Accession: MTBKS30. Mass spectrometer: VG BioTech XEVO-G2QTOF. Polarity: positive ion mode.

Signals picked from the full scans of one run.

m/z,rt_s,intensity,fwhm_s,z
499.200,242,5.7e2,1,-
855.297,242,4.9e2,1,-
516.184,242,8.3e2,1,-
227.165,242,7.1e2,1,-
781.253,242,9.3e2,1,-
733.925,242,8.5e2,2,-
219.101,242,4.7e2,3,-
446.184,242,1.0e3,1,-
917.149,242,9.3e2,1,-
733.722,242,8.1e2,2,-
435.167,242,5.7e2,3,-
227.162,242,5.3e2,1,-
733.523,242,5.1e2,2,-
916.912,243,6.9e2,2,-
446.176,243,4.8e2,2,-
653.252,243,6.0e2,1,-
860.265,243,1.0e3,2,1
227.167,243,4.8e2,1,-
130.966,243,4.3e2,5,-
129.128,243,4.5e2,3,-
636.244,243,4.9e2,1,-
665.215,243,8.4e2,2,-
781.259,244,8.9e2,2,-
917.407,244,6.8e2,2,-
917.166,244,7.4e2,2,-
503.259,244,8.9e2,1,-
649.229,244,4.7e2,2,-
667.221,244,4.7e2,1,-
781.280,244,5.9e2,1,-
666.236,244,1.2e3,2,-
516.186,244,1.2e3,2,-
135.117,244,8.6e2,3,-
852.276,244,6.7e2,2,-
456.102,244,5.4e2,1,-
205.123,245,1.0e3,2,-
456.109,245,5.7e2,2,-
762.273,245,5.3e2,1,-
241.143,245,8.6e2,3,1
733.719,245,6.1e2,1,-
648.234,245,6.1e2,1,-
852.302,245,4.8e2,3,-
1010.461,245,4.7e2,1,-
517.187,245,4.5e2,1,-
175.149,245,7.6e2,3,-
1070.369,245,6.2e2,1,1
226.180,245,6.1e2,2,-
667.220,245,5.7e2,1,-
457.115,245,5.5e2,2,-
837.273,245,4.6e2,2,-
182.191,245,8.6e2,3,-
609.270,245,7.5e2,1,-
762.260,245,5.4e2,2,-
285.629,245,1.4e3,2,1
271.632,245,8.9e2,3,-
1009.467,245,8.7e2,1,-
193.159,245,6.8e2,3,-
272.135,245,5.3e2,2,-
761.259,245,1.0e3,3,-
622.267,245,8.3e2,1,1
588.262,246,1.2e3,2,-
373.224,246,6.8e2,2,-
649.213,246,5.2e2,1,-
427.171,246,6.2e2,3,-
205.119,246,5.8e2,1,-
622.257,246,5.7e2,2,-
503.255,246,4.3e2,2,-
178.130,246,4.3e2,1,-
1009.481,246,5.2e2,1,1
251.138,246,4.5e2,4,-
898.202,246,8.3e2,1,-
609.283,246,8.2e2,1,-
288.053,246,6.9e2,1,-
516.182,246,4.9e2,1,-
227.164,246,1.0e3,3,-
579.320,246,4.6e2,1,-
924.290,246,4.6e2,1,1
1139.527,246,1.2e3,1,-
224.135,246,5.6e2,1,-
534.251,246,4.4e2,1,-
588.268,246,1.0e3,1,1
535.274,246,8.6e2,2,-
1008.448,246,7.7e2,1,-
427.178,246,5.0e2,1,-
149.132,246,8.3e2,3,-
448.106,246,5.5e2,1,-
761.247,246,4.6e2,1,-
588.261,246,9.2e2,1,-
1054.369,246,5.1e2,1,1
534.265,247,1.2e3,3,-
163.149,247,6.1e2,1,-
135.080,247,4.9e2,3,-
353.196,247,7.6e2,2,-
138.099,247,4.5e2,1,-
447.094,247,4.5e2,2,-
173.133,247,8.2e2,3,-
193.157,247,8.1e2,1,-
622.276,247,5.5e2,3,-
134.104,247,1.1e3,3,-
982.381,247,6.3e2,1,-
555.243,247,4.8e2,1,-
587.178,247,4.4e2,2,-
285.039,247,4.3e2,1,-
779.257,247,6.8e2,1,-
982.361,247,1.2e3,3,-
372.210,247,1.3e3,3,-
535.279,247,6.2e2,1,-
586.170,247,4.6e2,3,-
447.088,248,5.4e2,1,-
227.168,248,4.4e2,1,-
503.243,248,5.9e2,1,-
285.042,248,4.6e2,2,1
477.206,249,4.5e2,3,-
648.202,249,4.9e2,1,-
448.106,249,4.4e2,1,-
285.037,249,4.4e2,1,-
646.282,249,4.6e2,1,-
571.224,249,7.1e2,1,-
477.196,249,8.0e2,2,-
648.217,249,7.3e2,2,-
778.257,249,1.1e3,3,-
662.268,249,5.0e2,3,-
292.157,250,4.9e2,3,-
447.100,250,4.2e2,2,-
225.145,250,4.8e2,2,-
163.040,250,4.6e2,2,-
576.263,250,9.0e2,3,-
195.141,250,5.2e2,2,-
186.957,251,4.4e2,4,-
595.172,251,7.4e2,2,-
671.163,251,7.0e2,3,1
315.134,252,7.7e2,3,-
646.272,252,4.8e2,4,1
197.118,252,5.9e2,1,-
693.254,252,5.8e2,2,-
653.165,252,5.1e2,1,-
325.136,252,4.4e2,3,-
668.226,252,1.2e3,2,-
613.193,252,5.3e2,1,-
646.258,252,4.9e2,2,-
653.156,252,4.8e2,4,-
777.241,252,7.4e2,1,-
210.157,252,4.7e2,2,-
834.269,252,4.9e2,1,-
649.219,253,1.2e3,2,1
581.210,253,1.1e3,1,-
668.234,253,1.1e3,1,-
613.210,253,5.0e2,1,-
130.967,253,4.9e2,3,-
581.201,253,6.8e2,2,-
508.208,253,4.7e2,2,-
483.244,253,4.4e2,1,-
604.265,253,4.7e2,1,-
606.277,253,4.7e2,1,-
473.200,253,4.9e2,2,-
265.180,253,5.5e2,3,-
793.256,253,4.3e2,1,-
650.227,253,7.2e2,1,-
111.021,253,6.1e2,1,-
565.217,253,4.3e2,5,-
207.139,254,1.1e3,6,-
668.222,254,7.1e2,1,-
581.220,254,4.6e2,1,-
303.046,254,8.2e2,1,-
777.245,254,6.5e2,1,-
552.103,254,1.1e3,2,-
442.263,254,8.3e2,2,-
649.212,254,7.3e2,1,1
579.193,254,6.2e2,2,-
852.300,254,5.6e2,1,-
631.206,254,4.9e2,1,-
604.275,254,4.3e2,1,-
581.208,254,7.1e2,1,-
181.088,254,5.3e2,1,-
579.185,254,5.0e2,1,-
455.188,254,4.7e2,1,-
668.242,254,5.1e2,2,-
667.219,255,9.2e2,1,-
295.100,255,6.7e2,2,-
163.039,255,5.8e2,5,-
435.162,255,1.1e3,2,-
707.215,255,6.3e2,1,-
145.049,255,4.4e2,1,-
653.244,255,1.1e3,1,-
303.057,255,9.6e2,2,-
414.235,255,8.6e2,2,-
303.051,255,1.2e3,2,-
552.108,255,1.2e3,2,1
634.237,255,1.0e3,3,-
707.226,255,7.6e2,2,-
473.199,255,4.7e2,1,-
545.202,255,6.5e2,1,-
509.179,255,5.2e2,2,1
630.202,255,7.9e2,3,-
852.305,255,6.8e2,1,-
664.204,255,1.1e3,3,-
654.255,255,5.3e2,2,-
635.238,255,5.3e2,2,-
509.185,256,4.3e2,1,-
852.285,256,1.3e3,3,1
167.034,256,1.0e3,3,-
777.257,256,9.2e2,6,1
545.206,256,6.5e2,1,-
225.150,256,6.1e2,2,-
303.087,256,8.5e2,2,-
648.222,256,6.5e2,1,-
405.128,256,5.7e2,1,1
245.091,256,9.1e2,3,-
339.106,256,8.4e2,1,-
634.229,256,7.7e2,1,-
303.083,256,7.2e2,1,-
273.090,256,6.8e2,1,-
339.100,256,6.4e2,1,-
151.109,256,6.2e2,1,-
151.112,256,7.0e2,3,-
181.083,257,6.4e2,1,-
618.246,257,5.9e2,1,-
236.148,257,6.9e2,1,-
337.092,257,6.3e2,3,-
529.204,257,4.8e2,1,-
665.213,257,4.6e2,3,-
273.086,257,4.4e2,2,-
225.146,257,6.7e2,2,-
653.241,257,5.7e2,1,1
627.188,257,5.4e2,1,-
465.188,257,5.2e2,2,-
545.201,257,4.9e2,2,-
609.165,258,1.3e3,3,-
511.200,258,7.3e2,2,-
672.263,258,4.9e2,2,-
628.172,258,4.3e2,2,-
650.240,258,7.4e2,1,-
225.150,258,7.0e2,1,-
197.081,258,5.1e2,3,-
207.136,258,4.5e2,1,-
841.337,258,1.4e3,1,1
483.206,258,6.9e2,1,-
655.175,258,5.4e2,1,-
664.211,258,1.1e3,2,-
254.154,258,1.2e3,5,-
841.362,258,1.1e3,1,-
503.252,258,8.5e2,3,-
795.286,258,5.0e2,0,-
627.166,258,1.1e3,1,-
648.224,258,6.7e2,1,-
795.259,258,5.5e2,1,-
515.232,258,4.6e2,1,-
494.189,259,7.0e2,1,-
501.247,259,4.4e2,2,-
207.139,259,5.4e2,2,-
309.095,259,5.1e2,2,-
735.309,259,9.0e2,0,-
340.156,259,4.5e2,3,-
628.186,259,4.3e2,1,1
177.054,259,1.3e3,3,-
236.143,259,9.0e2,4,-
340.150,259,7.0e2,1,-
309.100,259,5.2e2,2,-
795.265,259,7.3e2,1,-
651.252,259,5.3e2,1,-
637.254,259,7.5e2,3,-
842.357,259,9.1e2,3,1
664.217,260,7.5e2,1,-
620.223,260,4.8e2,1,-
345.135,260,9.0e2,3,-
655.175,260,5.3e2,1,-
450.112,260,4.6e2,1,-
636.236,260,1.2e3,2,-
652.254,260,7.1e2,1,-
648.233,260,5.9e2,1,-
652.230,260,5.8e2,1,-
336.152,260,7.5e2,1,2
841.373,260,5.3e2,1,-
795.278,260,5.8e2,1,-
841.333,260,5.4e2,1,-
416.256,260,5.1e2,2,-
207.069,260,4.7e2,1,-
207.137,261,5.5e2,2,-
195.101,261,6.3e2,2,-
669.233,261,5.9e2,2,-
1357.477,261,4.8e2,2,1
192.144,261,7.9e2,1,-
409.160,261,1.2e3,1,-
649.214,261,6.7e2,2,-
565.156,261,5.8e2,1,-
372.208,261,4.3e2,2,-
777.261,261,6.2e2,2,1
1356.471,261,4.9e2,2,-
668.218,261,1.3e3,1,-
485.207,261,8.3e2,2,-
837.279,262,5.8e2,1,-
736.329,262,4.9e2,1,-
210.157,262,7.1e2,3,-
149.135,262,5.3e2,0,-
660.249,262,4.7e2,3,-
416.264,262,8.1e2,2,1
409.164,262,1.3e3,2,-
485.210,262,6.7e2,1,-
620.256,262,6.2e2,2,-
852.290,262,5.2e2,2,1
512.189,262,5.8e2,1,-
668.232,263,7.3e2,1,-
735.300,263,6.5e2,1,-
535.219,263,5.4e2,3,-
319.117,263,5.3e2,1,-
197.115,263,4.7e2,2,-
405.129,263,1.2e3,2,-
134.105,263,5.7e2,3,-
514.289,263,4.2e2,2,-
777.248,263,7.2e2,1,1
449.108,263,1.4e3,1,-
207.066,263,9.1e2,3,-
512.209,263,6.4e2,1,-
649.228,263,6.2e2,1,-
652.235,263,4.8e2,1,-
500.178,263,5.2e2,2,-
481.171,263,4.7e2,1,-
705.232,263,4.5e2,1,-
337.129,263,1.2e3,3,1
287.058,263,5.1e2,2,-
111.020,263,4.8e2,3,-
579.386,263,4.5e2,1,-
319.121,264,5.9e2,2,-
606.279,264,6.2e2,1,-
664.209,264,5.6e2,1,-
511.187,264,4.4e2,1,-
636.246,264,1.1e3,2,-
788.185,264,6.7e2,2,-
646.198,264,4.9e2,2,-
560.264,264,4.2e2,2,-
700.266,264,4.4e2,1,-
795.274,265,5.0e2,1,-
483.189,265,6.1e2,1,-
578.275,265,5.5e2,1,-
579.382,265,4.8e2,1,-
431.203,265,4.5e2,1,-
663.232,265,4.7e2,1,-
662.229,265,1.2e3,3,-
606.279,265,5.1e2,1,-
317.064,265,8.7e2,2,-
375.233,265,7.7e2,1,-
479.115,266,5.4e2,1,-
491.185,266,7.7e2,3,-
1019.428,266,7.6e2,1,1
777.252,266,4.8e2,0,-
795.239,266,4.5e2,1,-
1019.393,266,6.3e2,1,-
605.270,266,4.3e2,2,-
652.207,266,4.3e2,1,-
795.266,266,1.1e3,1,-
416.263,266,1.0e3,2,-
834.273,266,5.2e2,1,-
210.156,266,9.5e2,3,-
371.205,266,8.2e2,3,1
375.230,266,4.7e2,0,-
192.146,266,4.4e2,1,-
251.139,267,5.2e2,1,-
795.261,267,9.1e2,2,-
781.289,267,6.1e2,1,-
163.036,267,4.4e2,1,-
652.223,267,5.3e2,1,-
151.111,267,4.5e2,2,-
177.054,267,6.1e2,3,-
500.188,267,5.7e2,1,-
265.180,267,1.0e3,3,-
609.160,268,5.7e2,2,-
912.287,268,4.8e2,2,1
499.189,268,8.0e2,1,-
666.224,268,6.1e2,1,-
584.218,268,4.5e2,1,1
565.207,268,8.5e2,2,-
509.172,268,6.0e2,1,-
609.169,268,5.0e2,1,-
535.112,268,4.6e2,2,1
677.244,269,8.7e2,2,-
181.085,269,1.0e3,3,-
565.215,269,5.5e2,1,-
110.020,269,5.3e2,3,-
435.118,269,4.9e2,1,-
565.201,269,4.6e2,1,-
680.235,269,4.6e2,2,-
677.238,269,8.6e2,2,-
651.222,269,1.4e3,1,-
679.242,269,1.2e3,2,-
583.223,269,1.0e3,1,-
652.234,270,7.0e2,2,-
449.114,270,4.3e2,2,-
666.210,270,6.4e2,1,-
638.241,270,5.1e2,1,-
271.061,270,1.2e3,3,-
660.252,270,6.5e2,1,-
1296.399,270,8.2e2,1,-
1296.437,270,9.8e2,2,-
491.182,270,4.9e2,2,-
661.237,270,4.8e2,1,1
643.174,270,4.6e2,2,1
677.242,271,7.5e2,0,-
620.253,271,5.8e2,3,-
638.259,271,5.5e2,3,-
1290.370,271,6.0e2,1,-
1337.441,271,4.4e2,1,-
